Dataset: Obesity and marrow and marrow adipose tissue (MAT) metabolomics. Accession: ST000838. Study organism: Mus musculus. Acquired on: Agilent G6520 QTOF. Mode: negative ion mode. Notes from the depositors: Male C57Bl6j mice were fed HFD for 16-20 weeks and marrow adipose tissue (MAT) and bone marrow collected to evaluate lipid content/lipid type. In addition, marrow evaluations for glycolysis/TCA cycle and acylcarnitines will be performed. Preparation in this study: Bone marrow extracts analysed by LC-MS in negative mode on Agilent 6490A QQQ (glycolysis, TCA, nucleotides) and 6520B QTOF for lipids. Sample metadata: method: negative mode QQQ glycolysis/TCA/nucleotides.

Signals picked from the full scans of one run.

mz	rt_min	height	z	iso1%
501.266	5.49	8.3e2	-	-
388.139	5.50	1.0e3	-	-
304.067	5.50	7.9e2	-	-
273.137	5.52	1.2e3	-	-
299.201	5.52	1.1e3	-	-
177.043	5.52	1.1e3	-	-
194.985	5.52	7.9e2	-	-
211.932	5.54	8.6e2	-	-
309.105	5.59	8.3e2	-	-
195.037	5.60	8.4e2	-	-
268.905	5.62	8.9e2	-	-
128.035	5.65	1.1e3	-	-
171.139	5.70	1.4e3	-	-
332.923	5.70	8.4e2	-	-
489.275	5.70	7.7e2	-	-
250.041	5.72	1.3e3	-	-
289.124	5.72	9.1e2	-	-
421.225	5.74	1.4e3	1	24
389.122	5.74	8.0e2	-	-
262.069	5.74	7.5e2	-	-
329.098	5.75	1.5e3	-	-
445.226	5.75	7.9e2	-	-
486.253	5.75	7.7e2	-	-
268.903	5.77	7.7e2	-	-
299.205	5.79	9.2e2	-	-
347.091	5.80	1.1e3	-	-
487.282	5.80	9.9e2	-	-
304.067	5.80	8.9e2	-	-
290.910	5.80	8.7e2	-	-
275.111	5.82	1.2e3	-	-
292.895	5.82	1.1e3	-	-
253.222	5.82	1.0e3	-	-
276.057	5.84	1.3e3	-	-
274.886	5.84	1.1e3	-	-
288.071	5.85	1.2e3	-	-
366.891	5.85	8.5e2	-	-
365.033	5.85	7.9e2	-	-
501.263	5.87	8.8e2	-	-
327.021	5.88	1.6e3	-	-
143.110	5.88	1.1e3	-	-
389.124	5.88	1.0e3	-	-
259.926	5.88	7.5e2	-	-
230.990	5.92	1.1e3	-	-
275.108	5.92	1.1e3	-	-
209.069	5.92	1.1e3	-	-
293.181	5.92	8.5e2	-	-
273.885	5.98	1.2e3	-	-
433.205	5.98	7.8e2	-	-
257.930	6.00	1.0e3	-	-
253.019	6.00	8.6e2	-	-
276.936	6.03	7.6e2	-	-
297.034	6.07	8.1e2	-	-
316.067	6.10	1.4e3	-	-
325.187	6.12	1.2e3	-	-
250.043	6.12	1.2e3	-	-
171.104	6.12	8.8e2	-	-
274.884	6.13	9.9e2	-	-
290.908	6.13	8.0e2	-	-
262.068	6.15	7.9e2	-	-
195.032	6.17	8.0e2	-	-
356.998	6.18	1.3e3	-	-
194.987	6.18	9.0e2	-	-
317.097	6.18	8.2e2	-	-
372.136	6.18	7.6e2	-	-
327.025	6.20	1.4e3	-	-
229.109	6.20	1.2e3	-	-
380.976	6.20	9.2e2	-	-
243.125	6.20	7.7e2	-	-
421.228	6.22	1.3e3	1	29
396.867	6.22	8.8e2	-	-
388.134	6.27	1.1e3	-	-
259.924	6.28	7.6e2	-	-
289.912	6.32	9.8e2	-	-
275.108	6.32	9.4e2	-	-
269.251	6.33	7.7e2	-	-
486.261	6.35	7.9e2	-	-
209.069	6.37	1.1e3	-	-
314.913	6.38	1.1e3	-	-
270.897	6.38	9.4e2	-	-
421.223	6.40	8.7e2	1	41
241.221	6.42	1.2e3	-	-
194.984	6.43	7.9e2	-	-
212.932	6.45	1.2e3	-	-
317.103	6.45	7.6e2	-	-
297.030	6.47	9.4e2	-	-
587.352	6.47	7.7e2	-	-
250.039	6.50	1.3e3	-	-
129.093	6.50	1.1e3	-	-
275.105	6.51	8.0e2	-	-
372.140	6.53	9.3e2	-	-
331.103	6.53	8.8e2	-	-
253.220	6.55	1.1e3	-	-
250.983	6.56	9.1e2	-	-
194.983	6.58	8.2e2	-	-
290.911	6.60	7.9e2	-	-
288.071	6.61	1.2e3	-	-
486.253	6.61	8.3e2	-	-
269.250	6.65	8.2e2	-	-
299.202	6.66	9.9e2	-	-
196.906	6.70	1.3e3	-	-
275.110	6.70	1.1e3	-	-
304.064	6.73	8.9e2	-	-
388.139	6.73	8.2e2	-	-
310.993	6.76	1.4e3	-	-
289.909	6.76	9.0e2	-	-
250.040	6.78	1.2e3	-	-
157.125	6.78	1.1e3	-	-
331.106	6.78	9.7e2	-	-
276.057	6.78	9.2e2	-	-
470.257	6.80	8.9e2	-	-
177.043	6.81	1.4e3	-	-
253.020	6.83	8.4e2	-	-
193.056	6.85	1.5e3	-	-
268.904	6.85	1.0e3	-	-
332.917	6.85	9.3e2	-	-
192.914	6.86	7.5e2	-	-
486.255	6.88	8.1e2	-	-
171.140	6.90	1.6e3	-	-
199.100	6.90	1.5e3	-	-
335.908	6.90	7.9e2	-	-
193.057	6.95	1.5e3	-	-
250.039	6.98	1.3e3	-	-
270.899	6.98	1.1e3	-	-
503.273	6.98	9.9e2	-	-
307.147	6.98	9.6e2	-	-
326.030	6.98	8.3e2	-	-
209.070	7.00	1.1e3	-	-
299.205	7.01	1.0e3	-	-
332.922	7.01	7.8e2	-	-
330.091	7.03	8.7e2	-	-
259.122	7.08	1.7e3	-	-
128.035	7.08	1.2e3	-	-
250.983	7.08	1.1e3	-	-
389.124	7.10	7.8e2	-	-
275.110	7.11	9.5e2	-	-
313.913	7.11	8.5e2	-	-
356.998	7.14	1.3e3	-	-
325.185	7.14	1.1e3	-	-
332.917	7.16	9.3e2	-	-
195.036	7.16	8.6e2	-	-
329.095	7.21	1.3e3	-	-
194.987	7.21	8.9e2	-	-
211.934	7.23	1.1e3	-	-
297.036	7.24	7.6e2	-	-
171.141	7.26	1.6e3	-	-
350.865	7.28	1.4e3	-	-
176.899	7.28	8.6e2	-	-
209.069	7.29	9.6e2	-	-
257.927	7.29	9.6e2	-	-
111.009	7.31	1.4e3	-	-
198.957	7.31	9.3e2	-	-
242.181	7.33	1.6e3	-	-
380.980	7.33	1.3e3	-	-
274.886	7.33	1.1e3	-	-
330.976	7.33	1.0e3	-	-
269.251	7.38	9.2e2	-	-
270.903	7.39	7.7e2	-	-
326.024	7.41	7.8e2	-	-
310.992	7.43	1.4e3	-	-
275.113	7.43	8.5e2	-	-
212.932	7.44	9.9e2	-	-
421.234	7.44	8.9e2	-	-
270.900	7.46	8.4e2	-	-
276.934	7.48	8.6e2	-	-
365.034	7.48	7.9e2	-	-
250.980	7.49	9.7e2	-	-
250.043	7.51	1.5e3	-	-
263.061	7.51	1.2e3	-	-
231.126	7.51	9.0e2	-	-
293.184	7.51	8.3e2	-	-
290.910	7.53	1.1e3	-	-
331.103	7.53	9.5e2	-	-
366.891	7.54	1.2e3	-	-
127.042	7.56	1.2e3	-	-
209.069	7.56	9.7e2	-	-
212.934	7.56	9.2e2	-	-
332.921	7.56	7.8e2	-	-
299.203	7.58	8.4e2	-	-
309.106	7.58	7.5e2	-	-
263.057	7.61	1.2e3	-	-
176.897	7.61	1.1e3	-	-
310.906	7.64	1.5e3	-	-
388.137	7.64	1.1e3	-	-
421.229	7.64	1.0e3	-	-
276.937	7.64	7.6e2	-	-
230.990	7.66	1.1e3	-	-
257.929	7.66	1.1e3	-	-
251.040	7.66	7.6e2	-	-
250.039	7.68	1.1e3	-	-
280.987	7.68	8.5e2	-	-
177.044	7.69	1.3e3	-	-
274.884	7.69	1.2e3	-	-
119.021	7.74	1.6e3	-	-
341.036	7.76	1.0e3	-	-
275.109	7.76	9.5e2	-	-
253.221	7.79	1.2e3	-	-
250.984	7.82	1.1e3	-	-
288.071	7.82	1.1e3	-	-
273.888	7.84	1.6e3	-	-
357.002	7.84	1.1e3	-	-
273.886	7.89	1.6e3	-	-
313.913	7.92	8.4e2	-	-
421.233	7.96	1.0e3	-	-
263.058	7.99	1.3e3	-	-
487.284	7.99	1.0e3	-	-
180.992	8.04	1.4e3	-	-
196.908	8.04	1.1e3	-	-
341.036	8.06	8.4e2	-	-
380.983	8.07	1.1e3	-	-
192.914	8.07	7.6e2	-	-
275.108	8.09	1.2e3	-	-
388.135	8.11	8.2e2	-	-
141.019	8.11	7.7e2	-	-
380.978	8.12	1.1e3	-	-
430.978	8.12	7.6e2	-	-
137.894	8.14	1.3e3	-	-
299.204	8.14	1.0e3	-	-
472.245	8.17	8.1e2	-	-
329.098	8.19	1.5e3	-	-
289.912	8.21	1.2e3	-	-
310.992	8.21	9.9e2	-	-
290.073	8.21	8.0e2	-	-
390.131	8.21	7.8e2	-	-
341.037	8.22	1.1e3	-	-
313.915	8.22	9.0e2	-	-
273.888	8.22	7.7e2	-	-
193.055	8.26	1.0e3	-	-
288.070	8.27	1.4e3	-	-
304.068	8.27	1.1e3	-	-
338.899	8.27	7.5e2	-	-
212.932	8.29	1.2e3	-	-
198.957	8.29	9.6e2	-	-
365.035	8.29	9.3e2	-	-
251.042	8.29	8.8e2	-	-
299.202	8.29	7.6e2	-	-
297.032	8.32	1.6e3	-	-
293.181	8.32	1.0e3	-	-
396.870	8.32	8.4e2	-	-
318.066	8.32	7.9e2	-	-
421.228	8.34	1.2e3	-	-
164.838	8.34	1.0e3	-	-
257.930	8.36	1.4e3	-	-
311.914	8.36	1.2e3	-	-
389.023	8.36	1.1e3	-	-
276.937	8.36	1.1e3	-	-
259.926	8.36	9.5e2	-	-
335.907	8.36	9.1e2	-	-
313.912	8.37	1.5e3	-	-
265.151	8.37	1.4e3	-	-
388.135	8.37	1.2e3	-	-
330.977	8.37	1.2e3	-	-
389.124	8.37	9.3e2	-	-
470.260	8.37	9.2e2	-	-
311.174	8.39	1.5e3	-	-
263.059	8.39	1.5e3	-	-
372.138	8.39	8.8e2	-	-
331.100	8.40	1.6e3	-	-
275.057	8.40	7.8e2	-	-
624.325	8.42	1.6e3	-	-
413.117	8.42	7.6e2	-	-
317.099	8.44	9.9e2	-	-
290.910	8.44	8.6e2	-	-
270.901	8.54	9.4e2	-	-
421.230	8.55	1.0e3	-	-
119.020	8.59	1.1e3	-	-
389.124	8.62	8.4e2	-	-
337.901	8.62	7.7e2	-	-
209.068	8.65	1.2e3	-	-
330.981	8.65	1.1e3	-	-
273.886	8.69	1.1e3	-	-
350.865	8.72	8.3e2	-	-
289.912	8.74	1.5e3	-	-
263.060	8.74	1.3e3	-	-
430.979	8.74	7.6e2	-	-
268.904	8.77	1.1e3	-	-
290.908	8.77	9.7e2	-	-
326.023	8.77	9.5e2	-	-
270.899	8.77	7.6e2	-	-
329.099	8.80	1.4e3	-	-
128.034	8.80	9.1e2	-	-
489.283	8.80	8.9e2	-	-
176.897	8.82	9.5e2	-	-
470.257	8.82	9.1e2	-	-
276.933	8.84	7.9e2	-	-
325.190	8.85	1.0e3	-	-
253.019	8.85	9.6e2	-	-
111.002	8.85	7.6e2	-	-
389.129	8.89	9.3e2	-	-
313.914	8.89	7.8e2	-	-
310.989	8.89	7.8e2	-	-
263.057	8.90	1.4e3	-	-
380.979	8.90	1.3e3	-	-
275.110	8.90	8.6e2	-	-
269.250	8.92	9.8e2	-	-
486.255	8.94	9.9e2	-	-
503.273	8.94	7.7e2	-	-
390.129	8.95	8.0e2	-	-
253.218	8.99	9.7e2	-	-
311.175	8.99	8.7e2	-	-
273.885	8.99	8.4e2	-	-
487.283	9.00	1.6e3	-	-
311.172	9.00	1.0e3	-	-
313.911	9.00	7.9e2	-	-
332.921	9.02	7.8e2	-	-
177.042	9.07	1.1e3	-	-
275.106	9.07	9.1e2	-	-
310.992	9.08	1.0e3	-	-
250.984	9.12	1.5e3	-	-
263.060	9.12	1.3e3	-	-
195.038	9.12	8.3e2	-	-
501.266	9.12	7.8e2	-	-
257.929	9.13	8.9e2	-	-
285.106	9.15	1.3e3	-	-
331.104	9.17	1.1e3	-	-
195.034	9.20	8.7e2	-	-
529.291	9.20	8.0e2	-	-
314.910	9.22	1.2e3	-	-
253.221	9.22	1.0e3	-	-
624.327	9.22	9.4e2	-	-
270.902	9.22	7.9e2	-	-
212.932	9.23	1.4e3	-	-
341.035	9.23	1.3e3	-	-
128.035	9.23	1.1e3	-	-
289.912	9.23	1.0e3	-	-
421.230	9.23	9.2e2	-	-
208.074	9.25	1.3e3	-	-
297.036	9.25	8.7e2	-	-
281.251	9.27	1.4e3	-	-
198.957	9.27	8.4e2	-	-
253.018	9.28	1.0e3	-	-
317.099	9.28	8.9e2	-	-
502.257	9.30	8.7e2	-	-
325.188	9.32	9.2e2	-	-
269.253	9.32	8.5e2	-	-
290.910	9.37	1.1e3	-	-
137.894	9.37	9.3e2	-	-
415.184	9.37	8.1e2	-	-
253.218	9.37	7.9e2	-	-
275.110	9.38	8.6e2	-	-
299.202	9.38	7.9e2	-	-
198.956	9.42	8.3e2	-	-
330.978	9.43	1.1e3	-	-
472.248	9.45	8.2e2	-	-
269.250	9.47	9.6e2	-	-
209.068	9.48	9.4e2	-	-
390.130	9.48	8.4e2	-	-
489.276	9.50	1.0e3	-	-
488.278	9.52	7.6e2	-	-
119.021	9.55	1.3e3	-	-
275.104	9.55	8.5e2	-	-
502.260	9.55	7.9e2	-	-
299.205	9.57	7.7e2	-	-
253.220	9.58	1.1e3	-	-
290.910	9.58	1.1e3	-	-
330.088	9.58	8.3e2	-	-
157.124	9.60	8.4e2	-	-
270.900	9.60	8.1e2	-	-
196.904	9.62	8.0e2	-	-
372.136	9.63	8.1e2	-	-
402.999	9.65	9.6e2	-	-
257.928	9.65	8.0e2	-	-
470.255	9.67	8.3e2	-	-
280.985	9.68	7.5e2	-	-
529.287	9.70	8.0e2	-	-
250.983	9.71	1.3e3	-	-
289.915	9.71	1.1e3	-	-
310.990	9.71	9.0e2	-	-
346.097	9.73	1.0e3	-	-
171.141	9.75	1.3e3	-	-
230.989	9.75	1.1e3	-	-
489.281	9.76	1.0e3	-	-
195.035	9.76	8.1e2	-	-
259.924	9.76	7.7e2	-	-
257.931	9.78	8.4e2	-	-
330.979	9.80	1.1e3	-	-
211.932	9.80	9.8e2	-	-
502.258	9.81	9.7e2	-	-
291.103	9.83	7.6e2	-	-
346.093	9.85	7.8e2	-	-
289.095	9.85	7.7e2	-	-
275.109	9.86	1.1e3	-	-
380.981	9.88	9.9e2	-	-
461.272	9.90	1.0e3	1	46
311.176	9.90	7.8e2	-	-
367.065	9.91	7.6e2	-	-
263.058	9.93	1.1e3	-	-
177.040	9.95	1.1e3	-	-
275.056	9.98	8.8e2	-	-
489.280	10.00	1.1e3	-	-
486.255	10.00	1.1e3	-	-
270.902	10.01	9.0e2	-	-
230.988	10.05	8.5e2	-	-
415.181	10.05	7.5e2	-	-
263.063	10.06	8.8e2	-	-
265.149	10.06	7.6e2	-	-
253.016	10.08	1.3e3	-	-
446.242	10.08	7.5e2	-	-
195.908	10.10	1.1e3	-	-
325.190	10.10	9.2e2	-	-
341.038	10.11	1.5e3	-	-
